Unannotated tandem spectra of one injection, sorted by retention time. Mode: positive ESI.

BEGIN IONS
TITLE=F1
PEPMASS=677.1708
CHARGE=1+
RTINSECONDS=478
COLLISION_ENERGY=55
179.086 999
178.078 508
176.014 371
180.089 122
194.024 112
97.008 68
215.025 66
187.030 65
199.030 61
70.066 55
180.081 42
233.034 41
160.019 40
END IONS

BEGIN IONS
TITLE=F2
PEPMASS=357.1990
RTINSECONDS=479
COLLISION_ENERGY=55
179.086 999
178.078 570
180.089 331
136.062 199
END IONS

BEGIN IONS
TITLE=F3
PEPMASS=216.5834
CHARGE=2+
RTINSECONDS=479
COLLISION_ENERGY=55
179.086 999
178.078 679
187.076 596
176.014 418
205.086 190
194.024 139
180.089 136
199.030 78
176.060 74
185.060 64
158.049 60
231.066 50
97.008 50
188.079 48
183.045 42
END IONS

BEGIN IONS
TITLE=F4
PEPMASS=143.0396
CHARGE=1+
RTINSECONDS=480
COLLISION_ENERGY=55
120.024 999
97.008 873
138.034 743
78.998 221
84.960 112
143.039 106
65.917 103
102.013 83
52.043 78
61.035 61
79.001 59
108.125 59
57.940 59
END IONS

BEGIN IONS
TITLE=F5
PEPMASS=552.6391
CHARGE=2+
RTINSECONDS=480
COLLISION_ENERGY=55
179.086 999
178.078 586
190.002 423
171.992 308
180.089 127
208.013 47
273.043 42
END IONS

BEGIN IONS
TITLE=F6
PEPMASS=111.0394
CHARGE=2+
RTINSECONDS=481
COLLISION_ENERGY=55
96.531 999
105.537 656
69.071 628
68.953 607
55.055 516
78.995 465
70.943 444
105.004 434
56.050 404
84.045 386
63.030 379
71.116 353
194.887 348
138.481 340
58.619 336
82.303 318
58.424 312
77.076 306
END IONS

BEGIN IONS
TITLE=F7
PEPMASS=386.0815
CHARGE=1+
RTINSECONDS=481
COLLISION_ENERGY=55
179.086 999
178.078 529
180.089 104
146.071 77
146.003 50
120.024 45
END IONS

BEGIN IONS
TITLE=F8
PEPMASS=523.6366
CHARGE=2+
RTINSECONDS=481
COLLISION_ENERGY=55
179.086 999
178.078 491
190.002 295
171.992 149
180.089 104
231.065 86
86.061 79
273.044 69
208.013 64
213.055 62
241.054 60
175.987 40
END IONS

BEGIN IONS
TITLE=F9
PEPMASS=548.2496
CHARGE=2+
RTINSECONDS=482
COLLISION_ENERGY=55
179.086 999
178.078 454
187.076 372
205.086 154
231.066 135
180.089 127
166.098 62
325.155 48
213.055 44
END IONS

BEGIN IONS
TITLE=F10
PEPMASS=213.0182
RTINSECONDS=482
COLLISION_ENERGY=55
56.966 999
190.002 420
179.086 261
178.078 182
165.070 172
171.992 127
208.013 102
213.018 72
71.976 72
180.089 58
END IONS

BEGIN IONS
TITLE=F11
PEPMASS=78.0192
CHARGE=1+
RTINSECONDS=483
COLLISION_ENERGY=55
78.019 999
56.966 317
67.511 292
65.710 231
60.800 214
71.147 192
68.476 189
50.871 177
53.240 162
END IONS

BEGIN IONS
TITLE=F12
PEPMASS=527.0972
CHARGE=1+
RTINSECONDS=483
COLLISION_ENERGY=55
56.966 999
190.002 956
171.992 437
179.086 431
178.078 218
213.018 139
180.089 134
208.013 134
195.008 88
273.044 78
241.054 74
70.066 46
END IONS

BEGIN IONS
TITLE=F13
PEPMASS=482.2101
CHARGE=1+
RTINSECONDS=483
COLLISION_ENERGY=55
179.086 999
178.078 447
195.113 191
139.087 151
238.119 113
180.089 74
84.081 71
190.002 48
176.014 46
167.118 44
END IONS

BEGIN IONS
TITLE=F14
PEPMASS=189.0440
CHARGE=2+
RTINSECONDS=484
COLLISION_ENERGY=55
179.086 999
178.078 621
56.966 378
150.008 284
180.089 174
168.018 118
131.997 68
113.987 67
173.024 52
END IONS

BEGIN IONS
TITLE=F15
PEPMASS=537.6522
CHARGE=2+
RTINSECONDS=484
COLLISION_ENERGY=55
179.086 999
178.078 566
186.008 396
204.018 355
180.089 129
190.003 76
364.086 60
209.024 58
171.992 49
END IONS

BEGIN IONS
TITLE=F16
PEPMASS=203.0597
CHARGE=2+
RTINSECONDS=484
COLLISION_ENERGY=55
179.086 999
178.078 595
160.028 519
178.039 237
56.966 213
180.089 146
142.018 130
183.044 75
176.014 69
END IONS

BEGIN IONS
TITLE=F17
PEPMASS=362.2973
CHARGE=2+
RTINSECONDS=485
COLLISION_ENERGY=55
102.092 999
283.263 459
179.086 442
81.071 339
123.117 307
84.081 213
178.078 122
340.321 116
128.107 90
284.267 89
62.061 85
95.086 77
57.071 76
202.972 68
180.089 68
58.066 61
103.095 61
145.050 60
END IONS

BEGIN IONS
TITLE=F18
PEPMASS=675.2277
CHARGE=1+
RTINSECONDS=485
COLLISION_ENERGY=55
231.092 999
179.086 580
178.078 260
164.050 247
187.102 75
189.045 65
214.066 52
180.089 42
END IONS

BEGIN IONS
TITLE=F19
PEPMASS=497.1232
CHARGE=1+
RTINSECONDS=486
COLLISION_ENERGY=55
204.018 999
186.008 959
56.966 338
179.086 280
161.012 178
209.024 175
178.078 117
227.034 108
167.997 71
160.028 67
143.002 58
180.089 51
179.023 49
84.082 40
END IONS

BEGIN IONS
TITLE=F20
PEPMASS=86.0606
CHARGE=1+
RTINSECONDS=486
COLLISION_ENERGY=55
86.061 999
69.034 148
68.050 10
END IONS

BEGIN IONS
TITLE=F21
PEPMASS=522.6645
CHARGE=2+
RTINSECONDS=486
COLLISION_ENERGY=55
179.086 999
186.008 539
178.078 491
204.018 418
180.089 128
209.023 82
86.061 65
364.086 61
160.028 59
167.997 57
161.012 51
END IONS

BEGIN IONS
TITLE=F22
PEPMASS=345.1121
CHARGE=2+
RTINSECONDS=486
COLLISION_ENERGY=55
179.086 999
178.078 737
186.008 528
204.018 410
180.089 128
56.966 96
209.024 63
167.997 57
202.511 48
102.092 42
160.028 42
88.076 41
73.029 41
304.871 41
161.012 40
END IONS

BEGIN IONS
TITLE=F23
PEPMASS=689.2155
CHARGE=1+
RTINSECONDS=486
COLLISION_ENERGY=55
186.008 999
204.018 865
56.966 344
209.024 214
161.012 181
179.086 140
227.034 90
167.997 81
160.028 73
178.078 59
143.002 55
END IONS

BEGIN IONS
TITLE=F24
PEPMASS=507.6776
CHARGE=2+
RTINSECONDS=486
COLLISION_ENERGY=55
179.086 999
186.008 457
204.018 409
178.078 347
180.089 114
86.061 109
364.086 73
209.023 69
87.045 52
161.012 51
167.997 44
160.028 43
END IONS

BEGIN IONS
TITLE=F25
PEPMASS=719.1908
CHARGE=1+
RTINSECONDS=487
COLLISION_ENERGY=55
204.018 999
186.008 905
56.966 453
179.086 283
161.012 225
209.024 199
178.078 129
227.034 108
160.028 93
167.997 70
143.002 63
179.023 57
180.089 53
190.002 48
222.029 45
END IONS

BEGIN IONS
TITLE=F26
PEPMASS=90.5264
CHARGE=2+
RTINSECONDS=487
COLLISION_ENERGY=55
113.964 999
87.005 445
56.966 359
131.975 343
68.953 294
73.048 242
76.516 225
115.964 218
65.039 206
98.512 178
72.938 162
77.560 133
65.759 128
60.982 127
68.521 124
74.986 123
88.005 122
71.356 118
END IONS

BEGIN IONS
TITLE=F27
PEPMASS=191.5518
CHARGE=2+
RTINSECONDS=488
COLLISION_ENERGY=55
179.086 999
178.078 918
160.028 513
169.065 361
105.963 332
56.966 260
178.039 190
180.089 179
142.018 163
145.084 97
131.069 87
157.990 81
204.395 80
105.070 72
119.050 68
183.045 67
133.065 64
165.070 60
END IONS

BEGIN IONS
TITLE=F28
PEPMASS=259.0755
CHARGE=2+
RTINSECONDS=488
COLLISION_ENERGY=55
179.086 999
178.078 961
273.044 229
241.054 210
180.089 135
253.054 92
271.065 84
255.033 72
99.971 45
56.966 41
117.981 40
END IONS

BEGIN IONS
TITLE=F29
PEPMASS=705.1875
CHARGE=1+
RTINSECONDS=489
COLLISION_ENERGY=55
179.086 999
178.078 265
180.089 105
165.070 77
201.980 53
243.056 52
164.050 41
END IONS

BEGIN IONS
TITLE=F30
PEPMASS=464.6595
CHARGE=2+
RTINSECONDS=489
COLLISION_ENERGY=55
179.086 999
178.078 421
186.008 334
204.018 333
180.089 112
243.056 66
364.086 65
209.024 59
203.092 42
END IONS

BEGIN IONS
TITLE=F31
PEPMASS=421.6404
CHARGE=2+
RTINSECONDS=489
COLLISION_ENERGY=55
179.086 999
178.078 497
186.008 222
204.018 209
160.028 184
180.089 142
178.039 82
142.018 50
END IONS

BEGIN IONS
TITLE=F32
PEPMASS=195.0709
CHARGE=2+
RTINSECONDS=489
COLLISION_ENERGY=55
179.086 999
167.086 971
231.092 692
135.044 620
178.078 522
144.051 384
162.061 336
164.050 311
177.070 287
165.070 231
189.046 145
180.089 128
152.062 118
109.959 98
205.076 96
166.078 92
188.040 83
58.066 82
END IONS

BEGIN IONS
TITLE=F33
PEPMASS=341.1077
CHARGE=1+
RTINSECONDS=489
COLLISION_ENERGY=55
179.086 999
178.078 480
140.014 202
180.089 151
122.003 115
97.008 79
58.066 62
130.065 41
END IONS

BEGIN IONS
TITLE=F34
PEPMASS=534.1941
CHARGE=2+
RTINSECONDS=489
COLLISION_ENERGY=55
179.086 999
178.078 445
164.050 240
180.089 140
163.066 108
189.045 80
207.056 74
END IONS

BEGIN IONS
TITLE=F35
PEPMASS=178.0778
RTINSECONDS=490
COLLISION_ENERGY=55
178.077 999
176.062 6
END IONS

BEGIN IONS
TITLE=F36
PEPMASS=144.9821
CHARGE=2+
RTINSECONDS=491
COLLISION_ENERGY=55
121.966 999
62.930 527
144.982 187
164.050 179
86.097 179
103.956 120
97.008 55
122.020 47
140.014 42
END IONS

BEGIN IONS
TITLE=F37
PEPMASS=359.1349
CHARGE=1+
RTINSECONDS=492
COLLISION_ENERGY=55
179.086 999
178.078 756
180.089 273
136.062 260
160.028 64
END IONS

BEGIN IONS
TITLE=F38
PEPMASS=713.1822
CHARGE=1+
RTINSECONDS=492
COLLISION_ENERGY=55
179.086 999
178.078 313
180.089 82
END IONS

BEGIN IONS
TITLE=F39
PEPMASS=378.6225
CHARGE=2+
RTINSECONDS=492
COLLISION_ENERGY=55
179.086 999
178.078 391
180.089 115
273.043 67
253.054 63
271.064 55
241.054 53
END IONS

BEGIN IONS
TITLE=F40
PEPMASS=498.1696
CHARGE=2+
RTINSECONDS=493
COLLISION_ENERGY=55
179.086 999
178.078 480
180.089 190
186.007 166
204.018 139
253.054 115
271.064 93
273.043 81
241.054 76
296.059 43
END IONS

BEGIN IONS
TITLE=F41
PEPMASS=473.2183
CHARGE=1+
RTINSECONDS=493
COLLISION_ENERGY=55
179.086 999
178.078 596
110.072 81
180.089 59
END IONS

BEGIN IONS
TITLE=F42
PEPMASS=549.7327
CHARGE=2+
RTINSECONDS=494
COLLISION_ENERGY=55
179.086 999
178.078 531
180.089 144
END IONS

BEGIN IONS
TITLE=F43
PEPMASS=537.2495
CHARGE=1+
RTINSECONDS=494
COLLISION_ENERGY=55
130.065 999
179.086 875
178.078 461
169.097 67
180.089 65
170.060 41
END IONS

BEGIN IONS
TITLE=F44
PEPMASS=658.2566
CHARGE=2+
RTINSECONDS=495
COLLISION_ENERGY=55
179.086 999
178.078 433
180.089 137
272.286 66
188.040 55
END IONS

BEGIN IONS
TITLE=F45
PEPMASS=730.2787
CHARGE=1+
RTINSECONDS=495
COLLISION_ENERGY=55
186.007 999
204.018 934
56.966 348
160.028 230
245.081 215
179.086 205
209.023 172
161.012 170
227.070 141
184.065 101
227.034 90
142.018 90
202.075 88
167.997 74
178.078 73
143.002 51
END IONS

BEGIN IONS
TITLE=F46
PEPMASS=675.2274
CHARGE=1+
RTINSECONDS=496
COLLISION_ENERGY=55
231.092 999
179.086 561
164.050 270
178.078 268
186.008 140
204.018 108
189.045 77
187.102 70
180.089 54
214.065 51
56.966 42
END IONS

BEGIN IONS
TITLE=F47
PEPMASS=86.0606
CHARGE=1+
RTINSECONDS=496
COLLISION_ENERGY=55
86.061 999
69.034 149
68.050 12
END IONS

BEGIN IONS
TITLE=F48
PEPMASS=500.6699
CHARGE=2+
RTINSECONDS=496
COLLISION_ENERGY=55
179.086 999
186.008 351
178.078 344
204.018 261
180.089 93
116.071 88
136.076 88
86.061 57
364.085 53
70.066 50
END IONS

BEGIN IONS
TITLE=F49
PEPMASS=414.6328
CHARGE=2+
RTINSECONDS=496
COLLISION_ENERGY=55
179.086 999
178.078 449
180.089 150
164.023 118
182.034 52
END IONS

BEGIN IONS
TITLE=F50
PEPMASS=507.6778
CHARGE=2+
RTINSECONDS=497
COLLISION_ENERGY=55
179.086 999
186.008 667
204.018 497
178.078 338
86.061 153
180.089 120
364.086 79
209.024 79
167.997 69
87.045 62
161.012 50
160.028 49
END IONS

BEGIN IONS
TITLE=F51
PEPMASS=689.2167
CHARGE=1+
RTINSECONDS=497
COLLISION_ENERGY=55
186.007 999
204.018 781
56.966 292
161.012 147
209.023 142
179.086 105
167.997 90
143.002 69
160.028 63
227.034 57
END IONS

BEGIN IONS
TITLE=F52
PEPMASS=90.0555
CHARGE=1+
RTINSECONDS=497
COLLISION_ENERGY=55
90.056 999
80.964 360
60.954 306
END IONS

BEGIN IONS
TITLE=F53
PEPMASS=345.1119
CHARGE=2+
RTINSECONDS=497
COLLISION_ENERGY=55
179.086 999
178.078 670
186.008 539
204.018 438
180.089 136
56.966 115
209.024 73
161.012 58
167.997 57
203.116 42
END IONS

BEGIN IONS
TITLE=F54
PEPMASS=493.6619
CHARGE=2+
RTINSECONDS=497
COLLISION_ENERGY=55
179.086 999
178.078 329
186.008 257
204.018 212
70.066 134
180.089 81
END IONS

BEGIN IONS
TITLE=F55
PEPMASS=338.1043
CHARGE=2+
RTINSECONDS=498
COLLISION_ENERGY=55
179.086 999
178.078 519
273.043 226
241.054 215
186.008 199
160.028 195
204.018 154
180.089 123
56.966 119
178.039 90
70.066 80
255.033 80
115.087 75
99.971 71
259.064 58
253.054 54
271.064 54
142.018 46
END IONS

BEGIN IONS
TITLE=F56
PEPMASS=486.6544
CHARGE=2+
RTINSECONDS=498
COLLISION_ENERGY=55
179.086 999
178.078 405
180.089 120
273.043 96
271.064 90
253.054 84
241.054 83
368.081 59
208.013 53
190.003 50
263.047 43
END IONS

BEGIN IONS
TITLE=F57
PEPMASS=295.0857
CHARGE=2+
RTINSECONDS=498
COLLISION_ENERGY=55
179.086 999
178.078 851
164.023 249
273.043 225
241.054 215
56.966 187
180.089 139
182.034 128
128.002 89
146.013 84
259.064 66
255.033 65
291.054 59
117.981 52
99.971 45
187.039 43
271.064 41
97.992 40
END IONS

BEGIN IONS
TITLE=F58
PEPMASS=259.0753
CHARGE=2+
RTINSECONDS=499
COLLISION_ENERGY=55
179.086 999
178.078 846
273.044 225
241.054 198
180.089 131
255.033 111
271.065 82
253.054 79
291.054 57
99.971 57
223.043 45
117.982 43
END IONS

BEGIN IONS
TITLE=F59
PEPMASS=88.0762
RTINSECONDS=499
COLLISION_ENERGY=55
88.076 999
70.038 38
END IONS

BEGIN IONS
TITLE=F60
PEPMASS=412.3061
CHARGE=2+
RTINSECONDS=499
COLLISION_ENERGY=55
179.086 999
202.108 985
145.050 940
283.263 892
102.092 784
81.071 659
123.117 491
84.081 485
129.102 320
58.066 310
91.055 271
255.232 184
95.086 184
86.097 180
178.078 173
72.082 160
284.267 159
128.107 158
END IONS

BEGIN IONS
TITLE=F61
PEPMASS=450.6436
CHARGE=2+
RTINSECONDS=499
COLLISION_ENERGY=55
179.086 999
178.078 383
180.089 162
127.087 79
72.082 65
211.144 61
273.044 49
245.081 45
183.149 44
241.054 43
253.054 41
271.064 41
84.081 40
END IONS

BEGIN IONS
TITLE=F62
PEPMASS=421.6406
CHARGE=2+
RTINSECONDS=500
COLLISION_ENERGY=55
179.086 999
263.082 481
178.078 480
186.008 202
160.028 182
204.018 180
180.089 144
178.039 82
206.084 71
281.092 63
202.533 43
209.024 42
364.086 41
END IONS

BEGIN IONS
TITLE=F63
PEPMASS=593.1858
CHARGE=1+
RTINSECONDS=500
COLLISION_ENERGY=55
179.086 999
178.078 494
132.024 344
149.050 310
122.040 135
180.089 78
147.035 76
120.024 68
124.019 66
140.014 57
165.045 43
END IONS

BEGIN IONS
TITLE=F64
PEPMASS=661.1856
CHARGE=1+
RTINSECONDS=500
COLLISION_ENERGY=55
179.086 999
164.050 613
178.078 483
273.043 392
241.054 361
253.054 208
271.064 193
199.066 192
56.966 159
190.002 158
190.029 144
146.997 129
255.033 120
208.013 119
187.066 111
180.089 110
259.064 105
138.071 74
END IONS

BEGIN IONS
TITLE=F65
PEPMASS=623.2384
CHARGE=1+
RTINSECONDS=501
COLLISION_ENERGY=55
179.086 999
178.078 476
180.089 126
304.866 72
END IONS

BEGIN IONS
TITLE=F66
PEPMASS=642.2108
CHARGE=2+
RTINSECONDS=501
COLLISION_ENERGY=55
179.086 999
178.078 376
368.081 128
273.043 122
271.064 117
253.054 105
180.089 102
241.054 96
350.070 78
190.002 77
208.013 64
END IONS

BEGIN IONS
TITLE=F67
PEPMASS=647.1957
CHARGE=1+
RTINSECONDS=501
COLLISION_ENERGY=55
179.086 999
178.078 543
132.024 430
159.071 232
150.034 102
180.089 92
120.024 91
134.039 85
122.040 61
END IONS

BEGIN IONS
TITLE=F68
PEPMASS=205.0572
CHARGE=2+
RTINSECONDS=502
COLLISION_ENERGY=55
120.045 999
149.024 649
179.086 405
304.872 351
178.078 233
121.048 160
92.050 140
180.089 129
120.081 118
134.060 96
121.029 77
115.980 75
113.964 72
65.039 67
57.071 57
207.421 51
77.220 50
238.624 49
END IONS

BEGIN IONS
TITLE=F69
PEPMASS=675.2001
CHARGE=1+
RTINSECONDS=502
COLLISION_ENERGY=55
186.007 999
204.018 800
231.092 729
179.086 555
56.966 311
178.078 252
164.050 180
209.023 176
161.012 174
167.997 77
227.034 75
160.028 65
143.002 60
187.102 56
180.089 54
189.045 50
END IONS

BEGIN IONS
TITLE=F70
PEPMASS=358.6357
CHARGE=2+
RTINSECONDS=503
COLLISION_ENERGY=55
179.086 999
178.078 545
180.089 139
136.062 130
245.081 112
227.070 83
184.065 40
END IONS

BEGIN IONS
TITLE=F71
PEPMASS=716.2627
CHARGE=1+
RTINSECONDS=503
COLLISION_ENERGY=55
179.086 999
273.043 549
241.054 465
245.081 404
178.078 356
253.054 314
271.064 310
227.070 274
56.966 208
190.003 197
180.089 182
146.997 181
208.013 179
255.033 164
259.064 160
201.091 159
184.065 142
202.075 137
END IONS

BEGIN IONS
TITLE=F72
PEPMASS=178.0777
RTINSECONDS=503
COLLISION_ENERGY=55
178.077 999
176.062 6
END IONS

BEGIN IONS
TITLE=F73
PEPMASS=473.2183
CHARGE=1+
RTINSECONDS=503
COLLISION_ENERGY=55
179.086 999
178.078 588
110.072 80
180.089 64
END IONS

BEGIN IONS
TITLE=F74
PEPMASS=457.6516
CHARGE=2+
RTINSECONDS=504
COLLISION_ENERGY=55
179.086 999
178.078 359
180.089 141
186.008 69
204.018 64
110.072 50
END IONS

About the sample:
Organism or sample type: Bacteroides fragilis
Mass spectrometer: Thermo Q-Exactive HF
Sample: method: Fmoc-derivatization-LC-HRMS; treatment: 13C-labelled inulin tracer; material: microbial cells; time: 24 h; strain: ATCC 25285
Dataset: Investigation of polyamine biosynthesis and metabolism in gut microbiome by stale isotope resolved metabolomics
